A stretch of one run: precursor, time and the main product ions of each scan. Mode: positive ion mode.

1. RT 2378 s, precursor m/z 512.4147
MZ: 116.9986 134.0907 135.0780 136.0782 142.9523 158.9661 176.0699 184.0716 210.1196 219.1057 231.1248 235.0927 240.1563 258.2592 266.0566 311.2403 315.2381 325.2152 334.2672 377.2683 407.1498 427.3061 437.2363 462.0903 469.1614 495.3547 495.3923 497.3930 498.3331 501.2315 509.2704 509.3539 510.3226 510.3883
Intensity: 44 65 46 64 46 43 64 48 56 40 42 42 44 47 42 41 50 45 48 72 43 46 45 48 59 44 100 40 40 45 49 46 74 57

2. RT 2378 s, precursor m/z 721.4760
MZ: 127.0253 183.2120 211.1441 211.2134 295.2067 305.1802 307.2191 317.1955 331.2385 346.8308 355.2354 367.1961 369.0235 369.2603 385.2077 385.2352 388.2794 396.2740 412.9399 432.2735 433.2000 457.3026 464.3029 481.3115 494.8990 496.7320 501.2626 568.8841 612.3584 625.4829 630.4957 686.9316 700.1802 718.5315 719.5717 721.4714
Intensity: 25 22 27 27 27 28 23 41 26 29 24 22 29 23 23 23 22 24 28 29 28 23 26 26 32 23 25 24 35 23 26 24 30 37 38 100

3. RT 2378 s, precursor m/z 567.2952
MZ: 137.1029 141.0589 167.0795 178.1072 190.1641 216.0931 218.1441 244.1788 264.2716 265.2721 265.3077 311.2716 320.2105 341.2026 359.3206 391.0974 395.7474 438.9548 448.3910 455.4375 465.3485 479.2412 501.2912 501.3468 502.3045 508.2751 509.2931 525.3556 532.2399 539.2863 548.5394 552.2721 563.8656 565.3469 565.3937 567.2985
Intensity: 9 8 8 9 9 10 8 8 28 10 11 10 11 8 9 9 8 8 8 8 9 11 8 9 8 8 13 8 8 8 10 8 11 12 15 100

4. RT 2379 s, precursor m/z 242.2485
MZ: 128.9530 130.0687 135.0709 148.9745 172.1134 183.0881 186.1221 195.0040 197.1033 206.1264 211.1266 212.1129 223.1237 226.0201 240.1531 242.2475
Intensity: 19 17 2 13 14 21 14 19 16 22 14 14 35 5 12 100

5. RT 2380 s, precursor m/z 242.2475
MZ: 130.9637 144.1357 155.1211 157.0862 185.1224 197.1089 208.1497 221.9402 236.2495 240.1408 242.2471
Intensity: 4 13 12 18 15 12 10 6 2 13 100

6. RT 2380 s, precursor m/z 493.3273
MZ: 121.0988 143.0639 157.1012 181.1186 181.8954 191.1223 211.1381 213.1626 216.1428 229.1940 252.1916 272.1299 275.2055 277.1684 279.2745 291.2194 313.0880 321.1720 327.1830 345.2031 377.1964 388.3300 389.2318 412.3943 430.0642 430.1879 443.3400 449.3052 450.2625 464.3111 477.3949 479.3253 490.3311 491.2945 491.3481 493.3199
Intensity: 32 22 24 24 30 28 24 26 30 24 28 24 22 24 22 24 24 22 23 24 22 30 24 24 26 30 24 24 26 23 24 25 34 71 45 100

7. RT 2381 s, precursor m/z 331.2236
MZ: 91.0551 129.9938 140.9219 149.0667 150.9956 185.2332 203.0829 217.1026 226.8189 230.7619 240.1745 241.2697 241.9126 242.0301 242.2777 244.1072 257.1767 258.0192 267.2480 269.2737 269.3028 289.2037 290.9411 296.1192 304.1906 305.8436 308.2198 311.2644 328.8539 328.9945 329.1688 329.2001 329.2623 329.6621 331.2259
Intensity: 22 22 10 22 23 20 23 24 26 3 17 23 13 19 26 22 23 26 14 23 8 21 10 21 16 16 14 18 7 15 19 10 25 22 100

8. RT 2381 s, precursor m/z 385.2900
MZ: 95.0833 116.0218 127.0968 133.1022 136.0734 146.0378 154.1295 158.0974 161.1293 162.1354 168.0833 172.1237 175.1448 194.0915 201.1070 207.2125 216.1837 264.0460 272.9833 274.0422 293.2928 314.9906 327.2296 339.1047 345.1734 345.2214 350.1638 368.3205 371.1882 372.1887 382.2683 383.1202 383.1708 383.2447 383.3630 385.2907
Intensity: 14 11 12 10 12 12 16 13 14 9 15 13 13 12 13 8 11 9 10 17 11 10 12 11 13 11 9 10 11 18 12 11 8 17 10 100

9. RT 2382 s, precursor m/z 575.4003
MZ: 188.1948 197.0865 203.1056 219.0730 226.1246 226.9536 227.2263 255.2225 270.1292 314.2359 319.2078 325.1463 337.1486 363.2436 371.2533 391.2270 394.1656 399.3034 400.6555 451.2290 463.1504 477.7969 506.2605 521.5502 529.3809 535.3314 541.4585 558.3329 559.4846 561.3864 572.3413 573.2760 573.3498 573.4131 573.5217 575.4056
Intensity: 24 25 23 24 22 19 22 22 21 24 19 22 22 25 29 19 22 25 21 20 31 22 24 28 21 26 20 23 25 27 19 20 20 34 29 100

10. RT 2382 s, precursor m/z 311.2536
MZ: 93.0641 124.1594 132.9600 176.9282 194.1164 212.2577 212.9187 228.1324 279.2112 291.2260 293.2622 307.6964 308.6878 309.1273 309.2135 309.2753 309.3030 311.2544
Intensity: 17 15 16 12 22 9 3 23 22 23 5 7 22 42 33 19 16 100

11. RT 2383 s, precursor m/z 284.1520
MZ: 52.9565 135.1149 176.1094 188.1131 192.0856 200.2142 209.1147 216.1078 217.1232 218.1529 220.0691 221.1382 222.1151 224.1320 225.1404 228.1146 231.1318 233.1363 236.1364 243.1390 245.1345 247.1333 254.1365 258.9721 259.8817 266.1389 272.7371 282.2198 282.2783 284.1549
Intensity: 19 15 22 16 22 18 25 22 34 28 14 29 24 100 24 27 42 26 14 25 59 18 76 12 18 22 17 21 18 63

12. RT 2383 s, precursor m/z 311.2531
MZ: 67.9835 78.0149 138.9953 161.0966 220.1133 222.1625 225.1063 238.9989 263.2261 268.2665 276.2919 278.2487 279.2148 308.8662 309.1271 309.1633 309.1983 309.2263 309.2507
Intensity: 69 63 90 77 35 79 50 94 53 27 60 40 19 47 100 71 73 63 65

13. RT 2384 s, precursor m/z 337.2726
MZ: 132.9898 157.9546 185.0222 195.1205 225.9990 238.2124 243.0613 262.2524 263.1129 267.0756 269.2377 295.1721 301.2912 308.0487 326.9814 332.7089 335.1579 335.1907 335.2544 335.2979 337.2770
Intensity: 34 15 19 32 19 25 26 28 22 9 14 32 26 28 4 24 24 20 30 21 100

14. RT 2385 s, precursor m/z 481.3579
MZ: 95.0947 129.0543 129.9255 155.9862 159.1160 180.0332 186.0890 191.1443 207.1691 212.0428 250.1205 266.9971 271.2213 283.1751 295.2466 295.3116 323.2162 324.9918 335.1937 338.2513 377.2726 381.2704 386.4073 390.8840 402.1525 427.1977 433.2523 438.1624 440.4296 445.3465 463.2948 478.2513 478.3080 479.0890 479.3134 481.3608
Intensity: 14 14 15 14 14 17 15 15 20 17 15 20 14 15 14 15 14 15 16 15 14 14 14 15 15 16 14 17 15 15 15 15 15 22 100 93

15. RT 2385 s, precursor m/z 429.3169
MZ: 54.0369 97.0653 121.1029 137.0944 137.1328 149.0948 151.0759 166.1012 173.1318 175.1549 202.1248 226.9539 227.0911 239.2873 243.1631 247.1763 247.2076 265.2876 308.1877 323.1876 323.2305 351.2578 356.2318 383.2085 393.3033 397.0210 409.2052 411.3671 426.3720 427.2183 427.2813 427.4402 429.3174
Intensity: 6 8 7 7 8 7 7 7 17 7 9 7 19 8 8 7 7 9 6 7 7 7 7 8 6 7 7 11 6 6 18 7 100

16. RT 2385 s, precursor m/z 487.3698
MZ: 89.1129 111.0408 116.0622 129.9839 136.0638 139.0559 149.0930 163.1164 171.0502 190.1252 205.0509 218.1171 231.1602 258.1847 273.9592 297.2385 321.2851 345.2095 362.2240 377.1754 405.2928 410.6586 413.2698 444.4154 445.2659 445.3255 456.3304 469.3535 474.2557 484.2983 484.3563 485.1109 485.2220 485.3105 485.3528 487.3648
Intensity: 14 15 14 15 13 15 15 13 12 13 14 15 14 12 13 18 12 15 17 14 12 14 18 13 23 12 14 18 13 16 20 18 12 21 30 100

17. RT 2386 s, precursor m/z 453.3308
MZ: 81.9210 107.0830 114.0616 125.0603 133.0813 147.1184 193.1254 200.1658 203.1816 216.1042 230.1154 237.1359 239.1427 256.2108 257.0868 318.1492 332.2115 347.2964 355.2941 369.6833 381.2534 390.0706 413.2622 416.3720 421.3327 433.3640 434.4036 437.2430 438.3455 451.2426 451.2887 451.3274 451.3728 453.3293
Intensity: 20 25 21 24 24 23 24 26 23 21 24 26 20 27 24 20 24 23 26 22 24 24 25 23 27 21 28 37 20 100 39 27 52 92

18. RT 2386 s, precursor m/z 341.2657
MZ: 61.9271 150.1267 161.1314 165.1467 179.0181 205.0566 210.1765 223.1914 226.1181 237.0747 246.1894 268.0020 283.2086 297.1460 308.0481 311.1971 313.1258 316.1414 322.2838 323.2841 338.1197 339.1332 339.1882 339.7047 341.2650
Intensity: 14 17 19 3 19 17 12 5 14 13 12 12 11 19 12 9 10 9 9 14 9 14 12 5 100

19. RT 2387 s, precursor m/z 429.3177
MZ: 50.9159 114.8575 137.0447 137.9844 138.0358 148.1238 165.0870 167.0799 169.1083 195.1734 201.1550 202.1234 202.2337 204.1327 213.0435 217.1349 227.0983 236.1363 255.2069 259.2151 273.2272 304.2773 323.0418 327.1685 351.2437 354.2425 364.8104 380.2610 381.3125 383.2154 386.2558 400.2913 411.3287 426.3065 427.2845 429.3164
Intensity: 5 5 4 4 6 4 6 4 4 4 4 5 4 4 5 5 6 5 7 5 9 4 4 6 4 5 4 4 5 5 4 14 4 4 9 100

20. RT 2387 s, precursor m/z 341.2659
MZ: 126.0968 129.0704 157.1260 171.0948 248.1156 259.2472 281.2584 295.1175 327.1649 328.2267 328.9873 339.1706 339.2475 339.3215 341.2677
Intensity: 30 20 17 20 20 20 31 17 9 17 20 11 19 23 100

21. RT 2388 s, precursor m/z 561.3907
MZ: 139.0824 163.0689 178.0837 188.0617 192.1439 219.1472 237.1187 238.2806 256.2280 257.0865 276.0876 294.1146 302.3043 304.8299 313.2857 323.6720 350.1684 367.2346 369.7845 424.2786 435.2890 449.3061 456.3640 477.3897 478.4002 487.2238 491.2040 495.2314 525.8471 541.3566 541.4229 548.4022 553.5896 559.3098 559.3811 561.3965
Intensity: 17 20 16 21 17 23 15 16 17 21 21 23 16 16 15 19 22 15 17 15 19 15 19 21 33 16 15 18 15 16 18 15 15 100 47 100

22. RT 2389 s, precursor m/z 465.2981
MZ: 103.0441 152.0879 159.0883 162.1429 163.1452 174.0917 184.0801 187.0312 188.0482 188.0757 189.0694 198.0682 203.1119 205.0977 205.1204 207.1302 215.0865 216.1488 220.0402 258.1848 294.3124 301.2647 309.0768 312.3329 327.3926 344.2036 393.1184 421.2575 422.1354 437.2330 450.4005 451.3551 463.0920 463.1605 463.2062 463.3135
Intensity: 32 20 25 23 29 23 22 21 21 39 26 21 21 37 20 24 28 26 21 22 34 21 21 21 29 24 22 23 22 22 21 27 21 23 21 100

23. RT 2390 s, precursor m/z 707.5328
MZ: 124.1333 168.7935 177.1087 184.0748 213.1748 220.1670 249.1480 258.9888 269.2974 279.2411 285.0939 297.2608 298.2489 315.2670 324.2126 333.2653 334.2643 335.2138 378.2603 379.2418 393.9350 399.3922 421.2126 423.9350 475.3069 479.3527 480.3458 505.6673 540.8174 577.3633 626.9023 637.2924 642.2800 703.7589 704.5073 705.4922
Intensity: 14 13 13 26 13 13 13 14 15 30 15 14 16 13 13 23 35 13 14 13 16 20 13 20 18 100 28 14 13 14 16 13 13 13 18 39

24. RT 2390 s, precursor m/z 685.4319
MZ: 106.0736 117.0934 127.0345 147.1023 164.0034 175.1506 177.1111 197.1541 215.1448 224.0431 242.9971 281.2326 313.2824 317.2154 322.2250 344.7277 355.2662 357.2907 360.2382 362.2374 389.3545 419.4026 420.4662 444.3467 489.3112 512.8064 573.6807 621.2543 673.6407 681.4926 682.3943 682.4388 682.5062 683.4368 683.4949 685.4291
Intensity: 48 39 36 54 37 46 42 40 40 36 46 36 43 40 39 57 35 42 36 35 42 43 50 63 42 36 43 37 43 41 53 38 37 84 52 100

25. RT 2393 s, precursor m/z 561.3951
MZ: 121.0793 121.1056 125.0476 131.1620 164.0097 166.0866 177.0847 193.0849 203.1191 218.1298 227.2029 242.1483 250.2538 254.1600 256.1738 269.1210 295.1285 309.9160 326.8600 336.1497 378.2019 385.2765 427.2737 448.2782 477.4027 479.3423 495.4132 520.3742 522.3282 525.3500 529.5103 558.3538 558.3906 559.1379 559.3066 559.3850
Intensity: 14 21 16 16 16 14 14 18 16 14 14 15 16 17 16 21 14 17 16 14 19 14 17 16 37 25 14 14 19 14 16 19 27 15 100 74

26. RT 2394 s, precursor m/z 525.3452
MZ: 116.0628 137.0589 158.9643 179.1227 182.9916 184.0691 193.0904 222.1006 226.9632 232.1540 233.1731 235.1692 238.2468 243.1180 267.1218 278.2160 315.2843 319.0309 320.3463 331.2171 332.2130 342.2913 357.2850 367.1621 388.2602 434.3310 453.2597 458.1071 481.3429 484.3530 521.8557 522.5934 522.6257 523.3280 523.3826 525.3392
Intensity: 34 49 39 46 33 38 42 41 36 42 39 45 32 42 31 31 36 37 34 35 47 38 41 35 34 42 37 33 36 41 37 38 45 35 34 100

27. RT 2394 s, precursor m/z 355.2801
MZ: 97.0598 112.0767 141.1253 162.1282 163.1451 189.1457 189.1703 199.0655 208.9311 229.1815 251.0093 258.0486 264.2340 294.2682 303.9278 306.6795 307.1811 314.2930 315.0584 315.2314 316.9318 331.2977 338.3004 338.3736 339.1275 351.4010 353.2149 353.2645 353.3187 355.2826
Intensity: 17 18 23 16 13 18 14 15 25 24 17 15 19 15 10 23 6 10 15 9 9 21 11 18 15 8 16 30 18 100

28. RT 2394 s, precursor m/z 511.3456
MZ: 104.1084 123.1227 169.1087 171.0770 175.1478 178.1182 194.1473 215.1475 218.1415 244.1637 285.1776 290.7586 292.1339 311.2371 311.7179 322.2247 334.2057 353.2382 354.2433 371.2618 399.2765 406.3441 409.2393 417.2995 443.3157 445.3135 450.3307 450.6562 467.1827 472.3372 508.3481 508.3980 509.2758 509.2923 509.3105 509.3236
Intensity: 42 50 41 46 43 42 41 44 56 62 44 44 41 45 60 44 54 79 41 43 43 61 44 50 41 44 43 50 50 42 49 42 100 63 67 63

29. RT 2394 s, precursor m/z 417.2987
MZ: 98.9971 107.0773 132.9901 163.0714 166.0379 172.1293 175.1346 187.1111 190.1205 205.0547 215.1767 218.1599 231.1613 269.1797 275.1704 277.1689 304.2086 306.2096 313.1941 344.2807 360.2114 371.1315 377.3207 382.2809 383.3268 397.3042 398.2930 398.3333 400.3619 401.3054 402.3059 414.2728 414.3922 415.2589 415.2872 415.3185
Intensity: 54 80 66 81 64 95 73 53 59 80 56 100 71 80 54 46 54 46 83 51 64 66 66 54 61 75 53 95 47 68 54 75 54 56 49 83

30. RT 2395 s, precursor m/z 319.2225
MZ: 125.0871 164.8505 188.0854 198.2155 236.0564 269.0482 276.1458 289.1864 289.2675 295.1717 299.1513 306.1423 316.7465 317.1288 317.2032 319.2190
Intensity: 18 32 45 7 19 27 16 25 5 44 29 28 34 28 29 100

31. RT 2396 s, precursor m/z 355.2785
MZ: 102.0649 109.1007 111.0597 112.1205 152.9982 155.0663 178.1626 180.0947 199.9747 219.1345 222.0879 245.2203 256.2682 261.1873 263.2335 266.8511 273.2424 294.1784 295.2025 316.0002 321.2497 331.2882 331.3244 335.2922 337.2649 352.8997 352.9520 353.1949 353.2761 353.2881 353.3563
Intensity: 79 85 67 20 45 86 61 51 58 23 9 65 68 41 100 56 27 70 55 58 48 55 70 42 79 55 67 71 70 95 47

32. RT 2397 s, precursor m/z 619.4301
MZ: 117.8686 118.9765 124.1192 151.0807 217.1460 245.2262 276.0596 279.2271 282.1320 293.1422 293.2920 298.7830 299.1578 452.6819 467.2749 479.3528 509.2713 510.3072 531.3760 536.3195 543.4391 550.3538 575.3405 594.0483 601.2817 602.4720 603.4387 605.4529 605.5067 606.0010 616.2894 617.4273 617.4737 617.5126 617.5519 619.4318
Intensity: 16 16 20 15 16 15 15 22 15 18 17 20 16 16 21 15 15 18 15 20 16 14 16 15 16 22 14 14 18 22 16 26 18 15 25 100

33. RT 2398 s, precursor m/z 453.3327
MZ: 133.1042 153.0549 157.0411 161.1366 163.1419 181.0112 184.8976 187.0454 191.1687 199.1574 203.1785 213.2116 215.1817 228.1382 254.1401 278.0724 295.2812 314.2425 355.2694 391.2816 394.2687 407.2611 407.4257 417.2493 420.1992 432.7976 439.3444 441.2818 446.0606 450.3123 451.2757 451.2866 451.3078 451.3466 451.3889 453.3336
Intensity: 36 22 24 19 20 22 21 56 21 25 45 20 19 23 22 20 26 26 20 20 21 31 22 22 22 27 40 26 21 30 30 24 35 47 21 100

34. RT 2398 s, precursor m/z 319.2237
MZ: 95.0890 100.0481 131.0887 165.0881 204.0245 222.1265 229.0461 258.2202 287.7950 287.9300 317.1927 317.2494 317.3202 319.2280
Intensity: 18 20 16 20 11 15 4 24 12 13 6 19 7 100

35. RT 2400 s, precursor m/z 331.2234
MZ: 95.0619 99.0857 109.1028 117.8601 133.0584 169.2141 227.1481 230.2634 240.1526 240.2697 242.9525 256.1282 288.0378 291.1204 298.2440 309.0822 313.1753 313.2598 314.1755 328.8497 329.1773 329.2501 329.2754 331.2265
Intensity: 52 60 29 17 36 33 52 47 48 67 29 53 43 51 65 36 36 37 47 12 41 60 32 100

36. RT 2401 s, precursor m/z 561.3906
MZ: 118.0783 135.0060 139.0793 147.0872 169.1003 177.1635 193.1975 218.1173 218.2025 263.2445 265.7253 266.0981 295.2436 308.1177 312.8764 349.7096 355.2608 421.2189 432.7066 467.3788 467.8819 477.2749 493.3198 497.3558 504.4183 512.3989 517.3323 521.2135 531.3539 543.3890 548.3972 558.3716 558.4356 559.2756 559.3822 561.3986
Intensity: 21 25 23 20 20 26 17 18 26 18 23 17 23 18 18 21 21 24 24 18 23 24 19 19 19 19 25 19 18 22 19 34 21 22 45 100

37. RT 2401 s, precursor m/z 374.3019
MZ: 99.1372 108.0606 127.8780 141.0445 150.0367 174.1208 201.0983 213.0374 231.2028 235.1440 257.2306 259.8106 275.8288 311.2711 313.7915 337.3161 339.2728 341.3122 355.0734 356.1571 356.2659 358.2202 365.7182 369.8443 371.2758 372.3225 374.2993
Intensity: 14 18 23 19 8 15 17 19 18 19 15 16 21 18 13 16 15 22 22 15 27 19 24 6 7 16 100

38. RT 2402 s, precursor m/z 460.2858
MZ: 120.9608 120.9870 121.1008 135.1100 149.1296 158.0969 159.1111 162.0264 163.1496 187.1513 197.2119 203.1875 204.1811 215.1759 217.1463 219.0904 223.0950 227.1901 267.0949 280.1886 321.2534 373.2017 375.4330 391.3012 393.2271 402.2686 417.3228 427.3462 439.3654 440.3597 457.3257 458.1931 458.2491 458.3183 458.3626 460.2854
Intensity: 21 24 19 18 20 24 26 20 20 19 21 22 19 20 21 23 19 19 22 19 20 22 18 20 23 19 25 18 32 22 56 23 21 33 26 100

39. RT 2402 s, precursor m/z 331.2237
MZ: 118.0827 123.9910 129.9892 133.1068 138.0614 167.0819 177.0922 183.1148 201.1013 201.8238 240.2206 240.2638 243.2442 254.8667 265.9686 268.2695 287.1783 306.0174 309.0511 313.2144 313.2672 314.2463 314.3027 328.1437 329.1203 329.2361 331.2255
Intensity: 33 30 17 25 22 27 21 24 25 10 23 22 23 25 17 19 10 21 9 20 21 18 10 15 31 15 100

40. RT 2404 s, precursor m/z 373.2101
MZ: 52.9650 100.0878 115.0812 131.0477 141.0876 159.0534 177.8894 189.1752 197.9945 201.1688 218.1290 240.0401 245.2307 247.2516 263.2340 272.7366 285.2169 286.0436 288.9971 309.3061 318.3518 325.2323 334.2155 336.8269 353.2249 355.2758 357.2871 361.8612 362.4363 363.0726 363.9028 371.1954 371.2560 373.2128
Intensity: 9 16 10 11 14 15 7 14 12 10 17 11 28 12 16 19 14 5 11 14 9 5 12 13 10 5 14 18 10 17 11 9 10 100

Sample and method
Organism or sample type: Mus musculus
Mass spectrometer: maXis
Sample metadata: material: cecum
Data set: Autism MIA mouse model 20140808
